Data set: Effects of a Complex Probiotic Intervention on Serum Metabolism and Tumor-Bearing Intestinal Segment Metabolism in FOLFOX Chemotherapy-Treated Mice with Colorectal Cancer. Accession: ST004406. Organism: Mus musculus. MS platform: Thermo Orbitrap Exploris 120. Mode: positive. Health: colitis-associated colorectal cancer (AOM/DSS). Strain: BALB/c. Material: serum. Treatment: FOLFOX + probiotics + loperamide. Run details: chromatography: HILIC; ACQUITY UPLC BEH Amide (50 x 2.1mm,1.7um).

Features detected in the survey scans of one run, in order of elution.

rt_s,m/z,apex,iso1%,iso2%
63,257.090,2.0e5,-,-
63,787.662,1.6e5,-,-
63,418.164,1.3e5,-,-
63,433.284,1.2e5,-,-
63,131.082,1.2e5,-,-
63,146.081,8.8e4,-,-
63,133.079,7.8e4,-,-
63,183.061,7.6e4,-,-
64,139.050,3.1e6,7,-
64,158.972,2.2e5,-,-
64,139.915,1.3e5,-,-
64,107.967,9.7e4,-,-
64,244.118,7.1e4,-,-
64,199.999,4.5e5,-,-
64,165.051,3.0e5,-,-
64,158.012,2.5e5,-,-
64,89.071,1.4e5,-,-
64,277.068,1.3e5,-,-
64,142.035,1.3e5,-,-
64,174.066,1.2e5,-,-
64,477.310,1.1e5,-,-
65,174.185,7.5e5,-,-
65,199.001,7.1e5,-,-
65,157.975,1.5e5,-,-
65,175.985,1.4e5,-,-
65,176.983,1.4e5,-,-
65,289.091,1.2e5,-,-
65,227.075,1.2e5,-,-
65,311.074,1.1e5,-,-
65,689.559,7.2e4,-,-
66,512.467,3.8e5,38,-
66,510.452,1.9e5,-,-
66,136.062,1.5e5,-,-
66,120.056,1.1e5,-,-
66,126.066,9.6e4,-,-
66,845.594,1.9e5,48,-
66,249.028,1.4e5,-,-
66,175.954,1.1e5,-,-
66,243.049,9.7e4,-,-
66,847.603,8.9e4,-,-
67,409.199,9.2e5,22,-
67,829.619,3.4e5,44,-
67,776.558,2.7e5,-,-
67,530.324,2.0e5,-,-
67,851.638,2.0e5,-,-
67,743.573,1.6e5,-,-
67,750.540,1.4e5,-,-
67,187.082,1.2e5,-,-
67,827.606,9.4e4,-,-
67,253.142,9.3e4,-,-
68,416.301,1.3e6,23,-
68,324.059,9.4e5,-,-
68,393.225,7.6e5,27,-
68,243.097,7.5e5,-,-
68,308.085,4.6e5,-,-
68,543.383,4.6e5,-,-
68,510.356,3.8e5,30,-
68,554.324,3.0e5,30,-
68,353.232,2.7e5,-,-
68,758.533,2.6e5,-,-
68,414.285,2.2e5,-,-
68,204.086,1.5e5,-,-
68,508.340,1.4e5,-,-
68,239.139,9.8e4,-,-
68,226.107,9.1e4,-,-
68,317.211,7.1e5,22,-
68,267.059,6.9e5,-,-
68,162.066,3.0e5,-,-
68,220.108,2.7e5,-,-
68,340.991,2.5e5,-,-
68,213.077,2.5e5,-,-
68,165.066,1.8e5,-,-
68,337.142,1.8e5,-,-
68,325.017,1.7e5,-,-
68,85.028,1.7e5,-,-
68,283.033,1.7e5,-,-
68,841.714,1.6e5,-,-
68,484.436,1.5e5,-,-
68,139.112,1.4e5,-,-
68,515.289,1.4e5,-,-
68,150.076,1.4e5,-,-
68,401.266,1.3e5,-,-
68,89.035,1.2e5,-,-
68,210.133,1.1e5,-,-
68,212.093,1.0e5,-,-
68,231.088,9.3e4,-,-
68,238.107,8.9e4,-,-
69,154.061,2.9e6,5,-
69,286.103,2.4e6,12,-
69,335.222,1.3e6,21,-
69,498.325,8.5e5,32,-
69,159.076,6.6e5,-,-
69,112.050,4.9e5,-,-
69,96.922,3.1e5,-,-
69,333.206,2.0e5,-,-
69,454.293,1.6e5,-,-
69,299.200,1.4e5,-,-
69,351.216,1.3e5,-,-
69,90.521,8.6e4,-,-
69,89.849,8.4e4,-,-
70,257.113,9.5e5,11,-
70,79.230,6.6e5,-,-
70,79.008,5.7e5,-,-
70,361.273,2.1e5,-,-
70,282.279,1.6e5,-,-
70,288.005,1.3e5,-,-
70,114.893,1.2e5,-,-
70,173.067,9.9e4,-,-
70,245.077,2.0e6,10,-
70,79.452,9.8e5,-,-
70,343.263,5.6e5,26,-
70,358.979,5.1e5,-,-
70,718.021,5.0e5,-,-
70,345.002,3.4e5,-,-
70,262.103,2.6e5,-,-
70,290.002,2.4e5,-,-
70,686.201,1.8e5,-,-
70,98.071,1.7e5,-,-
70,156.984,1.7e5,-,-
70,315.106,1.4e5,-,-
70,521.339,1.2e5,-,-
70,842.717,1.1e5,-,-
70,719.572,9.9e4,-,-
71,733.996,1.3e6,-,-
71,735.993,1.0e6,-,-
71,730.002,5.9e5,-,-
71,739.101,4.8e5,-,-
71,360.976,4.0e5,-,-
71,739.987,2.9e5,-,-
71,356.982,2.7e5,-,-
71,737.104,2.4e5,-,-
71,366.081,2.3e5,-,-
71,181.999,2.0e5,-,-
71,368.078,1.8e5,-,-
71,91.966,1.8e5,-,-
71,305.976,1.6e5,-,-
71,291.999,1.6e5,-,-
71,396.310,1.5e5,-,-
71,722.534,1.4e5,-,-
71,357.279,1.3e5,-,-
71,241.086,1.3e5,-,-
72,741.099,5.6e5,-,-
72,362.974,2.1e5,-,-
72,199.970,1.6e5,-,-
72,563.523,2.1e5,-,-
72,197.973,1.8e5,-,-
72,286.044,1.7e5,-,-
72,562.524,1.7e5,-,-
72,194.070,1.5e5,-,-
72,207.071,1.5e5,-,-
72,205.075,1.3e5,-,-
72,561.526,1.2e5,-,-
72,512.415,8.7e4,-,-
73,389.056,1.1e6,-,-
73,232.043,6.9e5,-,-
73,114.058,2.6e5,-,-
73,745.092,2.5e5,-,-
73,876.565,2.4e5,-,-
73,611.053,2.3e5,-,-
73,506.324,2.1e5,-,-
73,654.072,1.9e5,-,-
73,564.522,1.5e5,-,-
73,802.687,1.3e5,-,-
73,180.037,1.3e5,-,-
74,247.092,2.3e6,10,-
74,497.059,1.8e6,-,-
74,115.050,1.8e6,-,-
74,442.059,1.5e6,-,-
74,871.077,1.3e6,-,-
74,289.041,1.2e6,-,-
74,731.999,1.1e6,-,-
74,658.066,1.1e6,-,-
74,982.076,8.2e5,-,-
74,662.060,7.9e5,-,-
74,737.990,6.8e5,-,-
74,230.046,6.4e5,-,-
74,979.081,5.5e5,-,-
74,743.096,4.4e5,-,-
74,720.019,4.3e5,-,-
74,343.005,3.9e5,-,-
74,229.082,3.6e5,-,-
74,211.071,3.5e5,-,-
74,715.146,2.4e5,-,-
74,196.067,2.3e5,-,-
74,291.038,2.0e5,-,-
74,871.577,2.0e5,-,-
74,105.090,1.8e5,-,-
74,882.543,1.8e5,-,-
74,884.537,1.8e5,78,-
74,78.564,1.7e5,-,-
74,392.051,1.7e5,-,-
74,1030.088,1.6e5,-,-
74,346.038,1.6e5,-,-
74,74.099,1.6e5,-,-
74,976.085,1.6e5,-,-
74,97.028,1.6e5,-,-
74,346.999,1.6e5,-,-
74,183.996,1.5e5,-,-
74,548.066,1.4e5,-,-
74,721.534,1.3e5,-,-
74,71.037,1.1e5,-,-
74,448.050,3.0e6,-,-
74,181.037,2.3e6,-,-
74,721.055,2.2e6,7,-
74,393.050,2.2e6,-,-
74,874.073,2.1e6,76,64
74,391.053,2.1e6,-,-
74,79.230,1.9e6,-,-
74,872.076,1.9e6,-,-
74,501.053,1.7e6,-,-
74,79.008,1.6e6,-,-
74,79.452,1.6e6,-,-
74,555.055,1.4e6,-,-
74,344.041,1.3e6,-,-
74,550.062,1.2e6,-,-
74,605.062,1.2e6,59,92
74,660.063,1.2e6,-,-
74,870.079,9.7e5,-,-
74,503.051,8.6e5,-,-
74,79.674,8.5e5,-,-
74,78.786,8.2e5,-,-
74,339.047,7.6e5,-,-
74,495.062,6.7e5,-,-
74,825.064,5.4e5,-,-
74,419.552,4.8e5,-,-
74,716.024,4.8e5,-,-
74,872.576,3.5e5,-,-
74,79.896,3.4e5,-,-
74,1037.076,3.0e5,55,-
74,365.550,3.0e5,-,-
74,88.064,2.4e5,-,-
74,473.553,2.3e5,-,-
74,714.981,2.2e5,-,-
74,711.569,2.1e5,-,-
74,551.561,2.0e5,-,-
74,416.556,1.9e5,-,-
74,449.048,1.8e5,-,-
74,313.545,1.6e5,-,-
74,723.532,1.6e5,-,-
74,1069.749,1.5e5,-,-
74,1117.078,1.5e5,-,-
74,716.557,1.3e5,-,-
74,996.414,1.3e5,-,-
74,288.041,1.2e5,-,-
74,870.577,1.2e5,-,-
74,284.047,1.1e5,-,-
74,80.118,1.0e5,-,-
75,1190.096,3.3e6,19,-
75,227.125,3.2e6,8,-
75,552.060,2.8e6,-,-
75,499.056,2.4e6,-,-
75,554.057,2.3e6,-,-
75,553.058,2.2e6,-,-
75,551.061,1.7e6,-,-
75,1188.099,1.6e6,16,-
75,817.076,1.1e6,14,-
75,823.067,1.1e6,-,-
75,980.079,8.2e5,-,-
75,1114.585,7.6e5,-,-
75,815.078,5.3e5,-,-
75,603.065,5.0e5,-,-
75,1035.080,4.5e5,-,-
75,1111.590,4.0e5,-,-
75,1034.081,3.7e5,-,-
75,549.064,3.5e5,-,-
75,183.035,3.1e5,-,-
75,1031.085,3.0e5,-,-
75,869.080,2.9e5,-,-
75,552.560,2.5e5,-,-
75,554.557,2.0e5,55,-
75,714.997,2.0e5,-,-
75,1115.082,1.9e5,-,-
75,1109.592,1.9e5,-,-
75,601.070,1.8e5,-,-
75,666.055,1.8e5,-,-
75,999.744,1.8e5,-,-
75,138.043,1.7e5,-,-
75,610.055,1.7e5,-,-
75,394.048,1.7e5,-,-
75,997.083,1.6e5,-,-
75,132.455,1.6e5,-,-
75,868.082,1.5e5,-,-
75,880.064,1.5e5,-,-
75,178.040,1.3e5,-,-
75,165.066,1.1e5,-,-
76,873.074,1.9e6,-,-
76,819.073,1.6e6,11,87
76,115.063,1.2e6,-,-
76,556.054,8.5e5,42,23
76,1113.587,6.3e5,-,-
76,250.104,6.2e5,-,-
76,181.053,5.4e5,-,-
76,1186.103,5.1e5,-,-
76,337.050,4.0e5,-,-
76,873.575,3.8e5,84,74
76,234.040,3.4e5,-,-
76,420.550,3.2e5,-,-
76,268.104,3.1e5,-,-
76,712.568,3.0e5,-,-
76,1110.591,3.0e5,-,-
76,443.057,2.9e5,-,-
76,827.060,2.8e5,-,-
76,311.548,2.7e5,-,-
76,977.085,2.7e5,-,-
76,366.548,2.2e5,-,-
76,364.551,2.1e5,-,-
76,132.899,1.7e5,-,-
76,498.058,1.6e5,-,-
76,141.067,1.5e5,-,-
76,982.572,1.2e5,-,-
76,741.985,1.1e5,-,-
76,133.121,9.6e4,-,-
76,129.066,7.8e5,-,-
76,447.051,6.3e5,-,-
76,1112.588,4.9e5,-,-
76,983.075,4.8e5,70,-
76,341.044,4.1e5,-,-
76,604.064,4.0e5,-,-
76,417.555,3.4e5,-,-
76,722.016,2.8e5,-,-
76,553.558,2.6e5,-,-
76,312.547,2.4e5,-,-
76,421.549,2.2e5,-,-
76,877.564,2.0e5,-,-
76,997.747,2.0e5,-,-
76,909.408,1.8e5,-,-
76,132.677,1.8e5,-,-
76,758.222,1.6e5,-,-
76,728.005,1.5e5,-,-
76,883.539,1.4e5,-,-
76,747.089,1.3e5,-,-
76,179.064,1.2e5,-,-
76,300.202,1.2e5,-,-
76,470.557,1.1e5,-,-
76,132.234,1.0e5,-,-
77,981.078,6.8e5,-,-
77,656.069,6.4e5,-,-
77,1117.580,3.6e5,-,-
77,136.048,2.7e5,-,-
77,714.566,2.3e5,-,-
77,114.074,2.2e5,-,-
77,471.556,1.9e5,-,-
77,1039.073,1.8e5,-,-
77,715.129,1.6e5,-,-
77,1069.083,1.6e5,-,-
77,1029.090,1.4e5,-,-
77,120.056,1.1e5,-,-
78,456.405,1.9e5,-,-
78,980.578,1.7e5,75,-
78,343.041,1.7e5,-,-
78,371.167,1.7e5,-,-
78,820.404,1.7e5,-,-
78,954.576,1.2e5,-,-
78,344.266,1.2e5,-,-
78,1115.584,6.4e5,-,-
78,611.185,2.8e5,63,-
78,482.324,2.3e5,-,-
78,929.072,1.6e5,-,-
78,310.550,1.6e5,-,-
78,1086.086,1.6e5,-,-
78,1086.751,1.5e5,-,-
78,781.553,1.4e5,-,-
78,1071.080,1.0e5,-,-
79,112.050,8.4e5,-,-
79,1199.086,4.3e5,-,-
79,1032.084,2.9e5,-,-
79,879.066,2.4e5,-,-
79,714.029,2.2e5,-,-
79,454.389,2.1e5,-,-
79,1119.578,1.7e5,-,-
79,819.738,1.7e5,-,-
79,927.076,1.4e5,-,-
79,307.107,1.1e5,-,-
80,258.108,5.1e5,-,-
80,1087.417,2.3e5,-,-
80,1070.415,2.0e5,-,-
80,259.092,1.8e5,-,-
80,1088.749,1.3e5,-,-
80,813.083,1.3e5,-,-
80,223.071,8.6e4,-,-
80,263.102,8.8e5,-,-
80,191.081,1.4e5,-,-
80,756.552,1.1e5,-,-
80,333.206,9.6e4,-,-
81,981.410,1.5e5,-,-
81,536.165,1.3e5,-,-
81,167.081,1.0e5,-,-
82,143.081,2.3e5,-,-
82,1068.419,1.2e5,-,-
82,433.283,9.1e4,-,-
82,999.079,2.2e5,-,-
82,121.032,1.4e5,-,-
82,213.077,9.4e4,-,-
83,244.190,2.3e5,-,-
83,142.086,1.6e5,-,-
83,472.342,1.0e5,-,-
84,472.555,1.9e5,-,-
84,185.071,8.4e4,-,-
84,450.358,2.6e5,-,-
84,474.552,1.1e5,-,-
